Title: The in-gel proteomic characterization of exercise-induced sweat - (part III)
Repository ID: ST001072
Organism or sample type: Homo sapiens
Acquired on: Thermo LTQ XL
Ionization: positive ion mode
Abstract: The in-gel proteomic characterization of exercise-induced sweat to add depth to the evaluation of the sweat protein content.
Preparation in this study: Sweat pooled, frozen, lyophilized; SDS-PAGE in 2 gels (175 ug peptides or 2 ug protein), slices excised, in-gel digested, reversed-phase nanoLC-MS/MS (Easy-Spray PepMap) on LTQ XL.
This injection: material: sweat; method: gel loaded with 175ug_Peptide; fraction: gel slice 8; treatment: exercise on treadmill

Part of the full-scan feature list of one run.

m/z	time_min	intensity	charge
878.437	34.92	8.3e5	1
551.257	34.92	4.0e5	1
437.214	34.92	2.4e5	-
991.521	34.92	2.3e5	1
664.342	34.92	2.0e5	-
409.220	34.92	1.9e5	1
666.284	34.92	1.5e5	-
850.442	34.92	1.2e5	-
1120.564	34.92	1.1e5	1
480.220	34.92	1.0e5	-
523.262	34.92	9.3e4	-
438.173	34.92	7.4e4	-
636.346	34.92	6.8e4	1
762.342	34.92	4.8e4	-
765.353	34.92	4.3e4	-
1291.629	34.92	3.5e4	-
405.177	34.92	2.6e4	-
761.358	34.92	2.6e4	-
707.384	34.92	2.3e4	-
902.474	34.92	2.1e4	-
1129.526	34.92	1.3e4	-
677.398	35.07	2.8e5	1
417.246	35.07	1.9e5	1
530.330	35.07	1.8e5	1
805.457	35.07	1.4e5	1
1105.565	35.07	1.3e5	-
1113.064	35.07	9.8e4	2
1234.608	35.07	8.4e4	1
934.500	35.07	7.1e4	-
1178.589	35.07	5.2e4	-
788.430	35.07	4.9e4	-
1088.538	35.07	3.5e4	1
1048.543	35.07	3.4e4	-
1217.579	35.07	2.6e4	-
1421.676	35.07	2.2e4	1
815.441	35.07	2.0e4	-
428.214	35.07	2.0e4	-
649.258	35.07	1.8e4	-
687.383	35.07	1.8e4	-
400.219	35.07	1.7e4	-
560.785	35.07	1.7e4	-
447.184	35.07	1.5e4	-
1347.693	35.07	1.5e4	-
1140.021	35.07	1.4e4	-
442.229	35.07	1.3e4	-
777.389	35.37	2.5e6	1
897.911	35.37	1.8e6	2
890.473	35.37	1.4e6	1
690.357	35.37	9.0e5	1
1003.557	35.37	7.1e5	1
447.256	35.37	5.9e5	-
905.349	35.37	3.8e5	1
792.265	35.37	3.5e5	1
633.335	35.37	2.8e5	-
1018.434	35.37	2.6e5	1
889.408	35.37	1.4e5	-
764.270	35.37	1.3e5	-
877.355	35.37	1.1e5	-
1105.466	35.37	9.1e4	-
988.503	35.37	7.1e4	-
890.904	35.37	3.5e4	2
1000.424	35.37	3.2e4	-
673.261	35.37	3.0e4	-
763.374	35.37	3.0e4	-
391.129	35.37	2.4e4	-
1162.487	35.37	2.1e4	-
372.190	35.37	1.7e4	-
848.900	35.37	1.3e4	-
1253.586	35.96	2.2e4	-
1171.997	35.96	1.8e4	-
798.374	36.12	3.3e4	-
669.331	36.12	2.8e4	-
901.536	36.12	2.3e4	-
1069.527	36.12	1.4e4	-
741.437	36.27	3.8e4	-
994.004	36.27	2.3e4	-
970.972	36.72	2.4e5	2
1120.565	36.72	8.0e4	1
1548.732	36.72	6.1e4	1
1420.672	36.72	4.9e4	1
848.403	36.72	4.2e4	2
1291.630	36.72	3.4e4	1
1695.800	36.72	3.4e4	1
774.869	36.72	3.2e4	-
393.214	36.72	3.0e4	-
981.963	36.72	2.2e4	2
904.946	36.72	2.0e4	2
521.272	36.72	1.3e4	-
1200.015	37.05	2.1e4	2
721.339	37.05	1.4e4	-
1038.584	37.21	3.0e5	1
357.250	37.21	2.5e5	-
1198.615	37.21	2.0e5	-
805.927	37.21	1.3e5	-
470.188	37.21	1.2e5	-
569.257	37.21	8.0e4	-
385.245	37.21	5.9e4	-
470.334	37.21	5.6e4	-
399.151	37.21	5.4e4	-
1368.720	37.21	5.2e4	1
1193.564	37.21	3.9e4	-
842.510	37.36	5.1e5	1
1083.653	37.36	2.6e5	1
955.594	37.36	2.6e5	-
771.473	37.36	1.8e5	-
387.272	37.36	1.1e5	-
601.367	37.36	9.4e4	-
912.488	37.36	3.1e4	2
1046.543	37.36	2.8e4	1
355.234	37.36	1.7e4	-
383.122	37.36	1.2e4	-
961.967	37.51	1.1e5	2
798.375	37.51	5.7e4	-
669.332	37.51	4.6e4	-
1069.528	37.51	2.7e4	1
869.448	37.51	1.7e4	-
770.380	37.51	1.6e4	-
998.490	37.51	1.5e4	-
1345.560	37.66	3.2e4	1
389.182	37.66	2.2e4	-
961.503	37.82	1.7e5	1
1042.010	37.82	1.2e5	-
458.188	37.82	1.0e5	1
1074.587	37.82	6.9e4	-
1108.555	37.82	6.5e4	1
994.512	37.82	6.4e4	1
465.282	37.82	6.2e4	-
676.378	37.82	5.1e4	-
1142.096	37.82	4.5e4	2
846.476	37.82	4.4e4	-
1209.603	37.82	4.2e4	1
373.281	37.82	4.1e4	-
823.447	37.82	4.1e4	1
437.287	37.82	3.4e4	-
1175.636	37.82	3.3e4	-
937.490	37.82	2.9e4	-
795.452	37.82	2.1e4	1
617.406	37.82	1.8e4	-
559.236	37.82	1.4e4	-
359.172	37.82	1.4e4	-
352.198	37.82	1.3e4	-
473.214	37.82	1.2e4	-
1191.619	38.29	3.8e4	-
964.474	38.60	8.9e4	1
1086.027	38.60	5.8e4	2
1189.569	38.60	1.7e4	-
575.283	38.60	1.2e4	-
1207.579	38.76	7.2e4	1
907.453	38.76	3.1e4	-
999.157	38.91	3.5e4	3
932.452	38.91	3.1e4	3
1398.174	38.91	1.5e4	2
853.406	38.91	1.4e4	-
1359.576	39.07	3.9e4	-
477.230	39.07	1.4e4	-
1210.584	39.07	1.3e4	-
410.020	39.22	6.8e4	1
1001.448	39.38	3.4e5	1
815.369	39.38	3.1e5	1
1164.512	39.38	3.0e5	1
700.341	39.38	1.4e5	-
1412.629	39.38	8.5e4	1
553.273	39.38	6.1e4	-
465.177	39.38	4.7e4	-
717.808	39.38	4.5e4	-
707.319	39.38	3.5e4	-
390.210	39.38	2.9e4	-
350.151	39.38	2.5e4	-
412.187	39.54	1.7e5	1
394.176	39.54	9.1e4	-
843.519	39.54	8.5e4	-
639.833	39.54	2.0e4	-
1112.070	39.54	1.2e4	-
1016.542	39.69	1.7e4	-
1210.608	39.69	1.5e4	-
905.350	39.69	1.2e4	-
798.375	39.99	2.4e4	-
1183.621	40.46	1.3e4	-
1002.038	40.61	1.1e5	1
1187.676	40.61	6.9e4	1
465.282	40.61	6.2e4	1
1002.539	40.61	5.0e4	1
1300.759	40.61	4.2e4	-
1108.921	40.61	3.9e4	-
795.451	40.61	2.5e4	1
605.304	40.61	2.3e4	-
661.363	40.61	1.9e4	-
589.229	40.61	1.5e4	-
1008.544	40.77	1.2e5	2
1045.565	40.77	9.7e4	1
1108.555	40.77	9.3e4	1
932.480	40.77	8.2e4	1
1209.603	40.77	7.4e4	1
994.511	40.77	7.3e4	1
758.416	40.77	6.6e4	1
1201.691	40.77	6.3e4	1
458.188	40.77	6.1e4	-
823.447	40.77	4.9e4	1
779.954	40.77	4.6e4	2
676.378	40.77	4.3e4	1
1065.087	40.77	4.3e4	2
937.490	40.77	3.9e4	1
1113.594	40.77	3.8e4	1
437.287	40.77	3.4e4	1
1314.776	40.77	3.3e4	1
951.031	40.77	3.2e4	2
1113.926	40.77	3.0e4	-
845.448	40.77	2.9e4	1
1191.593	40.77	2.5e4	-
1115.611	40.77	2.3e4	2
836.496	40.77	2.3e4	2
1558.900	40.77	2.2e4	1
590.326	40.77	2.1e4	1
1114.260	40.77	2.0e4	-
1427.859	40.77	2.0e4	1
714.433	40.77	1.9e4	2
894.009	40.77	1.7e4	2
489.278	40.77	1.5e4	-
359.172	40.77	1.4e4	-
1091.528	40.77	1.4e4	1
352.198	40.77	1.3e4	-
1080.560	40.77	1.2e4	-
1417.133	40.93	1.6e4	-
357.250	40.93	1.2e4	-
1037.542	41.40	7.3e5	1
378.203	41.40	3.3e5	1
1324.691	41.40	3.0e5	1
907.989	41.40	2.4e5	2
491.286	41.40	1.4e5	1
760.424	41.40	1.2e5	1
1237.659	41.40	1.1e5	1
1437.776	41.40	1.1e5	1
647.340	41.40	9.3e4	1
778.435	41.40	7.6e4	1
699.347	41.40	6.8e4	1
1150.627	41.40	6.1e4	1
665.351	41.40	5.2e4	1
578.319	41.40	5.1e4	1
1550.860	41.40	4.6e4	1
827.405	41.40	4.0e4	1
629.330	41.40	4.0e4	1
918.980	41.40	3.5e4	2
679.512	41.40	3.0e4	-
571.288	41.40	2.9e4	-
560.308	41.40	2.9e4	-
929.971	41.40	2.4e4	2
424.219	41.40	2.4e4	-
383.229	41.40	2.3e4	-
467.261	41.40	2.2e4	-
926.962	41.40	2.1e4	2
1020.516	41.40	2.1e4	1
614.330	41.40	2.1e4	-
401.240	41.40	2.0e4	-
463.292	41.40	1.6e4	-
937.953	41.40	1.6e4	2
642.325	41.40	1.5e4	-
888.134	41.40	1.5e4	3
940.490	41.40	1.5e4	-
750.439	41.40	1.5e4	-
396.224	41.40	1.3e4	-
1204.518	42.02	2.5e4	1
1210.583	42.02	2.0e4	1
870.919	42.18	1.3e4	2
994.044	42.33	3.1e4	2
657.235	42.33	2.8e4	1
608.341	42.95	1.2e4	-
1279.911	43.44	6.4e4	2
1279.661	43.44	6.1e4	-
1121.527	44.10	8.6e4	-
366.140	44.40	3.0e4	-
1210.132	44.40	2.2e4	2
1391.978	44.40	1.3e4	-
383.266	45.03	3.2e4	-
871.431	45.03	2.8e4	-
496.349	45.03	1.5e4	-
1116.182	45.19	3.1e5	1
1115.981	45.19	2.2e5	1
1116.382	45.19	2.0e5	-
1115.781	45.19	1.7e5	1
1116.583	45.19	1.4e5	-
1016.542	45.19	6.4e4	1
1146.846	45.19	5.7e4	2
788.452	45.19	3.9e4	-
1115.086	45.19	3.4e4	2
1147.098	45.19	3.3e4	2
1394.725	45.19	2.6e4	-
1039.559	45.19	2.4e4	-
930.319	45.19	2.3e4	-
844.493	45.19	2.1e4	2
959.530	45.19	2.1e4	-
1110.559	45.19	2.0e4	-
1395.227	45.19	1.9e4	-
1018.046	45.19	1.7e4	-
1114.336	45.19	1.7e4	-
755.951	45.19	1.7e4	-
1175.619	45.19	1.6e4	-
902.508	45.19	1.4e4	-
1209.641	45.19	1.4e4	-
1073.085	45.19	1.3e4	2
1106.977	45.66	4.2e4	1
1112.983	45.82	1.9e6	1
1112.783	45.82	1.6e6	1
1113.184	45.82	1.6e6	1
878.437	45.82	1.4e6	1
1113.384	45.82	1.1e6	1
779.369	45.82	1.1e6	1
1112.583	45.82	1.0e6	1
779.953	45.82	4.9e5	2
991.521	45.82	4.8e5	1
1008.544	45.82	4.3e5	2
1112.383	45.82	3.5e5	-
1143.097	45.82	3.4e5	1
551.257	45.82	3.4e5	1
1110.586	45.82	3.4e5	2
1110.838	45.82	3.1e5	1
1045.565	45.82	2.9e5	1
1201.691	45.82	2.8e5	1
1142.847	45.82	2.6e5	2
1120.564	45.82	2.3e5	1
664.341	45.82	2.2e5	1
758.416	45.82	2.1e5	1
1143.599	45.82	2.1e5	-
836.495	45.82	2.0e5	2
932.480	45.82	2.0e5	1
1111.339	45.82	1.8e5	-
437.214	45.82	1.8e5	1
1177.586	45.82	1.6e5	1
1139.093	45.82	1.5e5	-
714.433	45.82	1.5e5	2
1035.810	45.82	1.4e5	-
1314.776	45.82	1.4e5	1
951.030	45.82	1.3e5	2
1138.842	45.82	1.2e5	1
1110.180	45.82	1.2e5	-
409.220	45.82	1.2e5	1
1110.337	45.82	1.2e5	-
927.653	45.82	1.2e5	-
666.284	45.82	1.2e5	1
1142.596	45.82	1.1e5	-
850.442	45.82	1.1e5	1
590.326	45.82	1.1e5	1
1109.980	45.82	1.1e5	-
1065.086	45.82	1.1e5	2
1035.560	45.82	1.0e5	2
894.009	45.82	1.0e5	2
1143.912	45.82	1.0e5	3
845.448	45.82	9.9e4	1
1110.899	45.82	9.7e4	-
1096.582	45.82	9.3e4	2
1068.072	45.82	9.1e4	2
560.785	45.82	8.8e4	2
1427.859	45.82	8.8e4	1
1109.779	45.82	8.6e4	1
1067.821	45.82	8.5e4	2
1096.333	45.82	8.3e4	1
927.487	45.82	8.2e4	3
1291.630	45.82	8.2e4	1
1003.796	45.82	7.9e4	-
657.891	45.82	7.8e4	1
1106.583	45.82	7.5e4	1
390.188	45.82	7.4e4	2
1139.344	45.82	7.3e4	-
523.262	45.82	7.3e4	-
458.188	45.82	7.0e4	-
1171.118	45.82	6.8e4	2
1111.231	45.82	6.7e4	-
1003.545	45.82	6.6e4	2
1258.665	45.82	6.6e4	-
1558.901	45.82	6.6e4	1
1201.646	45.82	6.5e4	-
1109.579	45.82	6.4e4	-
439.722	45.82	6.4e4	2
480.220	45.82	6.3e4	-
1138.595	45.82	6.2e4	1
1106.331	45.82	6.0e4	2
1390.475	45.82	5.8e4	2
661.363	45.82	5.8e4	1
430.157	45.82	5.7e4	-
496.264	45.82	5.7e4	2
1438.249	45.82	5.6e4	-
927.987	45.82	5.6e4	-
1110.380	45.82	5.4e4	-
710.839	45.82	5.4e4	2
636.347	45.82	5.3e4	1
489.278	45.82	5.3e4	-
526.335	45.82	5.0e4	-
1390.226	45.82	4.9e4	2
765.353	45.82	4.7e4	1
1117.181	45.82	4.7e4	1
639.419	45.82	4.7e4	-
762.342	45.82	4.6e4	-
1110.231	45.82	4.5e4	-
589.296	45.82	4.2e4	2
1107.082	45.82	4.2e4	2
1343.205	45.82	4.1e4	2
1202.147	45.82	4.1e4	-
1420.671	45.82	4.1e4	1
1396.471	45.82	4.0e4	-
1072.549	45.82	3.9e4	-
429.173	45.82	3.9e4	-
